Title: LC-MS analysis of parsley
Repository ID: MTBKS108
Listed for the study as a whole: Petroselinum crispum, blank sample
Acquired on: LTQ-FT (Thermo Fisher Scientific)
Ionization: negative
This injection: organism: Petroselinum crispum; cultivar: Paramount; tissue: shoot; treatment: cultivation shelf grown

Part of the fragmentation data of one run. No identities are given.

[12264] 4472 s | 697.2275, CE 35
501.2584;100%
521.2467;66%
653.1514;18%
395.1270;17%
311.1381;10%
651.1253;10%
457.3907;10%
341.2403;8%
323.0244;6%
519.2653;6%
256.2528;5%
351.2285;5%
551.2086;5%
489.2078;4%
340.0678;4%
679.4587;4%
297.2053;4%
253.0920;3%

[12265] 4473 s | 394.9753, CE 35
331.1028;100%

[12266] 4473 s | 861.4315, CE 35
843.7220;100%
833.4126;98%
756.2386;93%
775.6238;86%
744.3931;70%
698.5169;67%
825.4874;63%
843.0965;53%
516.2997;44%
800.7192;29%
608.5703;29%
658.8898;24%
498.4825;22%
793.7732;21%
801.7678;21%
803.1037;20%
533.3937;18%
636.1736;15%

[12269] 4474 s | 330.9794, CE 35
313.3216;100%
285.0543;18%
180.8850;11%
312.2602;8%
235.0651;7%
311.0366;6%
118.9597;6%
289.0855;5%
287.1588;5%
228.9913;4%
315.2766;4%

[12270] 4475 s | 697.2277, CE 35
501.2347;100%
521.3184;53%
395.1257;12%
519.1867;11%
551.2755;10%
653.3054;9%
341.1249;8%
613.4802;8%
537.4153;7%
457.2412;6%
311.2665;6%
323.1558;5%
650.9235;4%
489.3417;4%
471.3606;4%
679.0170;4%

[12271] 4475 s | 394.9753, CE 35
331.0284;100%

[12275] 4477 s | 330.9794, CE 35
313.3071;100%
180.9665;18%
285.1376;12%
118.9541;4%
287.3503;4%
247.1275;3%

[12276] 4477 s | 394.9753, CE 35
331.0000;100%

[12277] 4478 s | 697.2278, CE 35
521.3478;100%
501.2593;86%
653.3693;22%
395.1849;21%
255.9046;18%
679.4985;14%
471.0891;14%
551.2602;12%
341.1919;11%
323.1297;10%
351.1448;9%
519.3299;9%
297.0561;8%
651.8677;7%
296.2091;6%
353.0895;6%
489.4153;6%
549.1017;6%

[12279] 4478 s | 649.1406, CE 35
605.2717;100%
631.2527;13%
445.2358;5%
312.1360;5%
403.4422;5%
401.2642;5%
602.5762;4%
447.3593;4%
297.2669;4%
477.5441;3%

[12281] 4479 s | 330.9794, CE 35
313.2197;100%
285.1840;30%
180.9241;25%
315.2896;11%
286.9901;9%
288.0990;7%
243.9919;7%
171.0624;4%
269.2883;4%
235.0088;4%
202.1017;4%
260.9341;3%

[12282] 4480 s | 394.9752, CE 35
331.0455;100%

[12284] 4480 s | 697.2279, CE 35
521.3094;100%
501.2354;96%
341.0840;26%
653.3689;18%
679.1785;16%
489.4242;16%
471.3141;14%
457.3494;12%
551.1641;12%
485.3405;12%
395.1685;12%
519.1679;9%
323.2457;8%
652.3285;8%
293.0178;7%
409.2950;6%
311.1021;6%
207.1932;6%

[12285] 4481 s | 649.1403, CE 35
605.3401;100%
603.0112;8%
631.2335;8%
626.3482;5%
602.1266;5%
513.9190;3%

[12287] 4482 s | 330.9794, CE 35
313.2544;100%
285.2019;10%
180.7979;9%
234.7592;3%

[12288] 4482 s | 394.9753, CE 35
331.0453;100%

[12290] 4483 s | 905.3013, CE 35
887.2825;100%
875.2900;57%
353.2229;6%
699.3043;3%

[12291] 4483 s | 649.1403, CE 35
605.3623;100%
604.7348;8%
603.3828;4%
602.2895;4%
516.8721;3%

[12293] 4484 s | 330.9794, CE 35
313.2328;100%
285.1100;24%
286.8241;12%
181.0018;10%
315.2757;10%
316.3158;5%
314.0665;5%
234.8979;4%

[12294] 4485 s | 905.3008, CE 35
887.4053;100%
875.2839;67%
886.8014;13%
353.3447;5%
515.3309;4%

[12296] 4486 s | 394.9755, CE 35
331.1249;100%

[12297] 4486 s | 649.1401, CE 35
605.3163;100%
631.1747;4%
514.9431;3%
477.3300;3%

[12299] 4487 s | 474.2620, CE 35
277.2375;100%

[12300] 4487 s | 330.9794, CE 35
313.2683;100%
180.9576;17%
285.1566;11%
287.3221;8%
315.2064;8%
269.1879;5%
286.0671;5%
312.3207;4%
273.3163;3%
235.1090;3%

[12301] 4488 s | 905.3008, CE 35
887.3372;100%
875.3174;50%
353.2345;5%

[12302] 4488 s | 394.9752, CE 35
331.0381;100%

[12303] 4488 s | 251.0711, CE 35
207.1549;100%
223.1603;88%
222.0665;72%
208.1205;65%
179.1056;59%
104.9335;15%
181.1185;15%
233.1423;14%
209.1869;14%
224.2505;12%
167.0877;12%
182.1178;11%
193.0241;9%
175.0092;8%
133.0386;7%
161.0976;6%
163.1166;4%

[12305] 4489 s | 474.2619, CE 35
277.2787;100%

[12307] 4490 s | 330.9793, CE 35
313.2401;100%
285.0659;16%
181.0018;9%
303.0955;9%
287.1364;8%
234.9588;6%
314.2432;4%
315.7260;4%

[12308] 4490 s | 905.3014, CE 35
887.4185;100%
875.2331;71%
886.8073;32%
353.3055;6%
515.4380;5%
857.1603;3%
